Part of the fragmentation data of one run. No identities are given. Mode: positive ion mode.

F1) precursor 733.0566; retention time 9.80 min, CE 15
mz: 89.0590 133.0868 199.0973 257.1366 598.3687 640.4019 687.4240 695.4307 712.0081 712.4344 721.4478 721.9565 725.3054 726.7806 731.4673 733.0518 733.0669
I(rel): 22 12 9 9 8 10 10 9 11 10 20 9 9 8 9 100 64

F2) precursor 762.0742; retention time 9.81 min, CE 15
mz: 89.0597 133.0856 184.0744 533.3237 715.8456 719.9498 723.4407 734.2790 745.4604 745.9661 748.0678 748.4576 749.3047 751.2943 751.3122 753.9640 760.4571 762.0712
I(rel): 7 5 11 4 6 4 5 6 5 8 4 5 4 4 8 6 5 100

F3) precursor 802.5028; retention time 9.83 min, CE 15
mz: 89.0605 687.0850 743.6350 753.4583 770.8691 770.8846 771.4869 782.4964 785.3005 785.9861 788.8873 791.1555 791.8911 797.7303 797.7424 800.5022 800.8787 802.4989
I(rel): 13 11 11 11 12 11 21 15 11 13 15 11 13 11 12 26 13 100

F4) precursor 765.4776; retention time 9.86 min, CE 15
mz: 89.0591 103.0750 133.0864 452.2770 549.3263 564.0658 609.3784 650.3950 720.4601 723.6942 729.2866 738.4557 749.7123 753.4738 757.9604 763.4745 763.9763 765.4768
I(rel): 16 7 13 7 5 5 5 5 6 6 5 5 5 8 7 7 8 100

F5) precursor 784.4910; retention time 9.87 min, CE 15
mz: 86.0943 89.0589 125.0002 133.0853 184.0726 403.2285 695.4227 746.9516 753.0529 753.4668 767.7343 773.4752 776.7888 782.4890 782.6878 782.7372 782.9853 784.4875
I(rel): 8 14 9 12 62 12 13 9 13 16 11 8 7 7 17 7 27 100

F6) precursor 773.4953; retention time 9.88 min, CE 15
mz: 89.0602 133.0873 431.7660 519.3159 614.3794 642.4111 681.4077 691.9284 699.2155 728.7734 734.4628 734.7901 741.8588 744.4636 759.6740 769.4625 771.8726 771.9930
I(rel): 100 55 36 30 37 53 29 29 37 29 44 39 36 49 44 29 32 50

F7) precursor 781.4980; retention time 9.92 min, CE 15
mz: 89.0597 125.0002 184.0730 185.0744 417.2414 508.3107 641.3918 713.2914 724.1152 741.5968 749.4749 756.1317 758.4600 758.9812 766.0040 767.7283 768.4814 781.5012
I(rel): 10 7 100 8 7 6 7 6 7 6 6 7 6 6 6 7 6 48

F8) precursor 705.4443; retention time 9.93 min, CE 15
mz: 89.0600 504.3994 530.6475 567.3537 602.3677 651.4111 671.2186 671.6333 673.4083 680.0830 680.2495 688.5739 695.4310 695.7156 697.4453 700.7564 703.8492 705.4400
I(rel): 26 7 7 7 10 10 7 13 8 7 7 7 8 7 11 7 9 100

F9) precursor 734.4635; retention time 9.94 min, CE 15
mz: 89.0609 519.3148 525.3163 535.3183 635.3949 680.4272 701.0441 706.8375 709.4530 712.2706 721.0557 721.4452 724.2476 724.2835 724.4368 724.4519 725.1162 734.4590
I(rel): 7 7 5 6 6 6 9 7 7 6 7 9 6 5 8 6 5 100

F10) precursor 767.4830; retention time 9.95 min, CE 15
mz: 89.0596 133.0860 417.2460 679.4228 723.4475 735.4568 735.6629 735.8575 739.1190 739.4633 749.4681 754.4737 755.8723 756.0765 756.2681 758.6307 767.4750 767.4907
I(rel): 19 10 10 10 15 17 11 14 11 14 11 10 12 14 14 13 100 66

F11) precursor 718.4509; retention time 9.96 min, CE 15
mz: 89.0603 133.0858 578.6026 608.3580 652.3956 667.9017 673.2435 689.9199 695.2753 697.2789 697.4319 701.4462 706.2473 706.6427 710.4344 710.8948 716.9410 718.4448
I(rel): 10 4 5 5 4 6 4 8 8 6 6 4 7 6 4 5 5 100

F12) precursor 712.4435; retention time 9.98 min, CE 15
mz: 89.0604 133.0852 447.2553 449.0828 639.4171 669.9849 670.7516 680.4256 687.4291 689.9208 698.4219 701.4282 702.9356 704.4301 704.7657 704.9379 712.4351 712.4525
I(rel): 14 16 10 11 9 10 12 14 11 14 11 10 16 11 12 10 100 88

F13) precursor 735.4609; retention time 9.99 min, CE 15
mz: 89.0598 386.2481 552.6777 588.3555 653.2355 666.8999 695.4600 702.4344 707.4453 709.4327 709.4515 709.9443 710.0507 721.6508 724.4426 726.9496 733.7890 735.4611
I(rel): 10 5 6 8 7 6 10 5 7 7 6 10 8 9 8 6 7 100

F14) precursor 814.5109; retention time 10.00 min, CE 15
mz: 89.0600 674.4181 730.1798 744.8690 771.5063 777.2741 779.8745 782.4833 785.4922 797.2526 800.6825 801.0755 802.1599 803.1024 812.8317 812.9936 813.0077 814.5109
I(rel): 5 5 5 4 4 4 5 5 8 6 7 5 5 6 5 6 8 100

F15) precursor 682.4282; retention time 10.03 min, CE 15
mz: 89.0592 133.0858 589.5686 608.3740 613.3794 636.6568 650.4036 653.0121 653.4086 657.2075 662.1136 671.0205 671.2202 671.4128 671.4367 673.0887 682.4196 682.4338
I(rel): 15 19 15 15 16 16 21 17 15 18 17 19 41 23 19 16 100 32

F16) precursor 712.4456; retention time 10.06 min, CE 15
mz: 89.0595 199.0931 329.1956 445.2752 461.2704 593.5496 658.4088 659.3951 662.4080 666.1502 680.0430 680.4228 688.7057 690.4332 690.8538 700.6424 700.8405 712.4432
I(rel): 6 4 4 4 4 4 6 4 4 4 4 5 5 4 4 5 6 100

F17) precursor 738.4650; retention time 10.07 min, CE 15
mz: 89.0597 133.0867 417.2492 486.4787 600.3707 634.0661 657.1298 699.0170 703.8301 724.4383 726.7868 732.9154 733.4271 734.1226 736.6207 736.7447 736.9559 738.4633
I(rel): 3 2 2 2 2 2 2 2 2 2 3 2 2 2 2 3 3 100

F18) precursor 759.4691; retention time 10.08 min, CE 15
mz: 89.0608 184.0743 199.0946 350.2169 516.3201 664.0860 674.1350 703.5859 727.4549 731.2908 734.2948 738.4751 747.4791 747.6700 752.4645 753.4623 757.7561 759.4699
I(rel): 10 37 11 11 8 8 8 8 8 11 8 9 8 8 10 11 8 100

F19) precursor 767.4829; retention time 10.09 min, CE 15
mz: 549.5834 577.3576 724.4504 729.6699 733.2401 735.8647 738.6151 742.2720 749.1559 755.9656 756.4718 756.6606 765.4867 765.7968 765.8113 765.8609 765.9630 767.4838
I(rel): 4 6 10 5 5 5 5 5 5 5 6 5 7 5 4 7 5 100

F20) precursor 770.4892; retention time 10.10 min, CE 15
mz: 133.0850 461.2768 667.9138 731.4598 736.0633 738.6684 739.2638 746.4574 751.1160 752.4796 754.4625 758.8748 758.8944 759.2159 760.4633 761.9532 768.9820 770.4827
I(rel): 15 10 10 14 13 12 13 10 11 10 12 14 10 10 13 11 12 100

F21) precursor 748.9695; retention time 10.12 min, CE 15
mz: 89.0603 431.2569 553.3094 651.3971 700.6277 707.2575 708.4427 712.6471 724.1186 733.9448 738.6658 738.7923 738.9511 739.0572 739.4626 740.4565 743.9117 748.9685
I(rel): 10 10 12 13 12 10 13 13 14 13 25 10 21 11 10 14 16 100

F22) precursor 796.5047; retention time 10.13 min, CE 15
mz: 87.0443 89.0603 718.4501 729.6683 768.0724 768.4830 770.4813 771.0906 780.3052 782.4635 784.8306 785.4812 785.8218 785.8941 789.7438 794.8282 794.9811 796.4999
I(rel): 16 19 15 19 22 18 34 16 30 27 24 15 17 30 15 23 25 100

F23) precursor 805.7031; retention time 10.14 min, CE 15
mz: 661.4305 754.3222 763.7266 763.9870 764.2225 768.4776 777.8195 779.4850 780.4825 784.7790 796.1500 797.0826 797.1570 797.5052 803.5100 803.9473 804.0005 805.7020
I(rel): 11 9 13 10 8 15 10 11 9 11 9 16 10 14 17 12 9 100

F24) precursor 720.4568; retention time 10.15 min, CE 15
mz: 89.0593 359.2217 533.3300 574.8345 682.4136 683.5134 685.1085 692.2529 692.9424 700.1033 700.7568 709.2445 709.2723 709.4505 709.7612 710.4365 718.9459 720.4633
I(rel): 51 41 31 33 58 36 31 40 33 45 31 34 34 49 38 37 100 35

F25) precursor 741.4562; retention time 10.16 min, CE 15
mz: 89.0597 540.3440 562.5969 619.1268 623.3810 632.3997 636.3886 666.5881 684.4222 711.4350 719.7736 723.4537 727.2124 729.6508 731.0821 731.4558 739.7972 741.4602
I(rel): 9 4 4 5 5 4 5 5 4 5 6 5 10 5 7 9 5 100

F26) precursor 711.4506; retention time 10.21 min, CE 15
mz: 133.0846 186.1235 343.2030 480.5030 535.3042 607.3695 647.4111 674.2167 679.4340 684.7588 685.0935 686.4322 700.2373 702.2651 703.4379 709.7776 709.9464 711.4486
I(rel): 27 26 28 25 40 29 36 40 25 25 30 35 29 29 32 28 27 100

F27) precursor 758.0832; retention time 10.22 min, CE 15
mz: 89.0586 184.0722 359.2073 607.3611 682.9159 703.4494 716.9507 719.2148 728.7814 731.4485 741.9797 747.1403 747.2614 747.4625 748.7952 749.1240 752.6653 756.4722
I(rel): 62 82 58 65 55 62 56 64 54 80 91 63 57 100 55 56 57 93

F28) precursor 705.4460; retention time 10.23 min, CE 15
mz: 89.0598 133.0836 199.0955 431.2605 517.1188 533.7484 570.8629 574.9572 576.1080 615.8900 621.5466 678.8300 681.3972 689.4360 692.0469 695.4191 703.6301 705.4426
I(rel): 26 11 11 14 14 12 13 10 11 11 11 12 14 13 10 11 11 100

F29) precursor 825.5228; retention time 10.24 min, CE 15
mz: 89.0591 177.1120 475.2838 519.3080 658.4036 665.0963 783.0682 790.3801 791.4860 797.0034 797.4907 801.4902 812.6045 814.2922 814.6998 818.0286 819.9958 825.5237
I(rel): 5 4 6 7 4 4 4 4 6 4 5 4 5 5 4 5 4 100

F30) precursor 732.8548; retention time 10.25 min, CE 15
mz: 89.0591 359.2043 387.2389 447.2601 495.3011 515.3033 532.3488 552.5782 605.3769 607.3864 626.6980 642.8035 674.9354 681.4060 711.4566 721.1344 725.2242 732.8550
I(rel): 14 9 7 7 8 7 8 7 7 7 12 8 12 7 7 9 7 100

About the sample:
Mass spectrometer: Waters SYNAPT G2-S
